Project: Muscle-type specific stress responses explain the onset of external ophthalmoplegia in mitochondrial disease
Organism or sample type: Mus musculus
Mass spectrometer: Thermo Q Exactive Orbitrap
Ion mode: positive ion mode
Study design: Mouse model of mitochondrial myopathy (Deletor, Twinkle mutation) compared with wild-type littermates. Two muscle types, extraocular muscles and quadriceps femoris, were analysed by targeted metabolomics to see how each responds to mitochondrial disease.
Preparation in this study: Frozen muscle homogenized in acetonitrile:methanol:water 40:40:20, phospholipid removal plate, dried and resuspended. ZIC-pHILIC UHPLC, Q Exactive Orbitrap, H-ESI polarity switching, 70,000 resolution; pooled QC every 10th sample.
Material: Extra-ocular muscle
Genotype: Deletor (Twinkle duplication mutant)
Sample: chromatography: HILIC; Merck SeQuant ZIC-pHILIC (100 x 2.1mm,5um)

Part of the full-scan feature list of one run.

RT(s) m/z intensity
956 118.082 1.3e5
960 118.082 1.2e5
963 76.076 8.6e5
963 103.087 1.4e5
967 72.081 4.3e5
969 105.111 5.3e5
972 115.087 1.2e5
975 132.077 7.6e5
975 134.118 1.1e5
975 232.166 9.4e4
976 58.065 2.7e5
976 265.112 1.5e5
980 112.087 3.9e5
980 118.083 1.1e5
984 59.061 1.4e6
984 358.200 7.6e5
984 128.071 2.2e5
984 315.188 1.6e5
984 210.109 1.4e5
984 247.178 9.6e4
985 148.116 1.2e6
985 84.081 8.9e5
985 331.165 1.4e5
985 207.051 1.4e5
986 191.103 1.4e6
986 185.069 7.0e5
986 169.095 4.7e5
986 102.091 3.3e5
986 293.218 2.5e5
986 148.110 1.6e5
986 251.135 1.2e5
986 267.059 1.1e5
987 128.071 2.2e5
987 59.073 1.1e5
988 129.102 2.9e5
988 257.153 2.5e5
988 226.086 2.0e5
988 212.085 1.2e5
990 139.018 1.1e6
990 139.123 3.9e5
990 267.113 2.0e5
990 147.119 1.2e5
990 324.063 9.2e4
990 123.594 9.2e4
991 212.106 1.2e5
992 136.022 4.6e5
994 132.077 1.4e6
1000 74.094 1.0e5
1001 132.077 8.7e5
1003 136.022 4.3e5
1004 118.082 1.2e5
1005 104.107 2.1e6
1005 114.066 1.9e6
1005 104.071 1.4e6
1006 59.061 1.3e6
1006 118.083 1.4e5
1007 69.045 3.3e5
1011 114.066 2.2e6
1011 104.107 1.5e6
1011 139.018 1.4e6
1011 104.071 1.4e6
1011 164.128 1.9e5
1016 61.040 6.3e5
1018 83.060 1.0e6
1018 139.123 3.9e5
1020 59.061 1.3e6
1020 95.060 6.4e5
1023 70.065 2.3e5
1023 175.110 2.1e5
1024 123.040 1.2e6
1024 83.060 1.1e6
1024 164.067 5.3e5
1025 219.109 1.4e6
1025 176.116 6.8e5
1025 136.022 5.8e5
1025 197.101 3.2e5
1025 213.075 2.7e5
1025 180.044 1.8e5
1025 60.056 9.3e4
1026 70.065 2.9e5
1026 58.065 2.0e5
1028 158.092 9.7e5
1028 175.125 3.4e5
1028 130.098 3.2e5
1028 127.098 1.7e5
1029 238.115 3.0e5
1029 74.095 2.0e5
1029 349.230 1.1e5
1030 114.066 2.1e6
1030 254.092 3.1e5
1030 58.065 2.0e5
1030 166.046 1.8e5
1030 386.207 1.8e5
1030 82.014 1.4e5
1030 118.090 1.3e5
1031 59.061 1.4e6
1031 95.060 6.9e5
1031 61.040 6.1e5
1031 139.123 3.9e5
1031 113.084 1.6e5
1031 220.112 1.1e5
1032 144.982 1.5e5
1035 175.128 2.4e5
1036 61.040 6.4e5
1036 58.065 2.0e5
1036 112.091 1.0e5
1038 113.090 6.7e5
1041 112.083 9.7e4
1043 113.090 6.4e5
1043 203.007 4.0e5
1048 61.040 6.1e5
1049 139.123 3.3e5
1052 104.071 1.2e6
1052 136.022 5.0e5
1054 118.083 1.4e5
1054 112.083 1.2e5
1057 69.045 2.9e5
1057 58.065 2.0e5
1058 276.975 9.6e4
1060 139.123 3.7e5
1061 218.984 4.4e5
1061 112.084 1.0e5
1066 189.135 1.1e5
1067 118.082 1.2e5
1070 114.066 1.9e6
1070 139.018 1.4e6
1070 104.071 1.4e6
1070 83.060 9.6e5
1071 260.011 1.1e5
1080 74.094 1.1e5
1081 97.991 6.9e5
1082 148.097 3.2e5
1086 58.065 1.7e5
1087 139.018 1.4e6
1087 97.991 7.0e5
1087 69.045 2.8e5
1091 114.066 1.9e6
1091 143.040 3.6e5
1100 139.123 4.1e5
1101 58.065 1.8e5
1101 118.082 1.2e5
1111 83.060 7.1e5
1111 90.055 4.2e5
1112 61.040 5.9e5
1112 69.045 2.7e5
1112 58.065 1.8e5
1114 83.060 6.3e5
1116 139.018 1.3e6
1116 255.097 2.2e5
1120 59.061 1.1e6
1120 139.123 3.9e5
1120 143.040 3.9e5
1121 132.077 1.6e6
1125 136.022 4.9e5
1126 74.098 2.6e5
1127 114.066 1.9e6
1127 139.018 1.4e6
1127 132.077 9.2e5
1127 97.991 6.9e5
1127 83.060 6.2e5
1129 58.065 1.8e5
1138 61.040 6.5e5
1143 104.071 1.3e6
1143 83.060 5.6e5
1146 58.065 1.8e5
1146 118.082 1.0e5
1157 114.066 1.7e6
1157 102.091 4.1e5
1157 139.123 4.0e5
1161 132.077 7.5e5
1163 137.071 4.7e5
1163 118.082 1.1e5
1166 136.022 5.1e5
1168 148.097 2.8e5
1169 58.065 1.7e5
1175 212.106 1.3e5
1176 114.066 1.8e6
1176 61.040 7.0e5
1176 136.022 5.4e5
1179 137.071 7.3e5
1185 139.018 1.4e6
1193 58.065 1.8e5
1194 114.066 2.1e6
1194 104.071 1.6e6
1194 139.018 1.4e6
1194 61.040 6.9e5
1194 136.022 6.2e5
1194 83.060 4.8e5
1194 139.123 4.2e5
1194 119.040 3.7e5
1194 106.086 2.7e5
1194 124.041 1.5e5
1195 143.040 4.7e5
1195 148.097 3.0e5
1199 112.087 1.7e6
1205 83.060 4.1e5
1214 136.022 5.6e5
1214 197.017 1.6e5
1214 212.084 9.4e4
1219 132.077 2.6e5
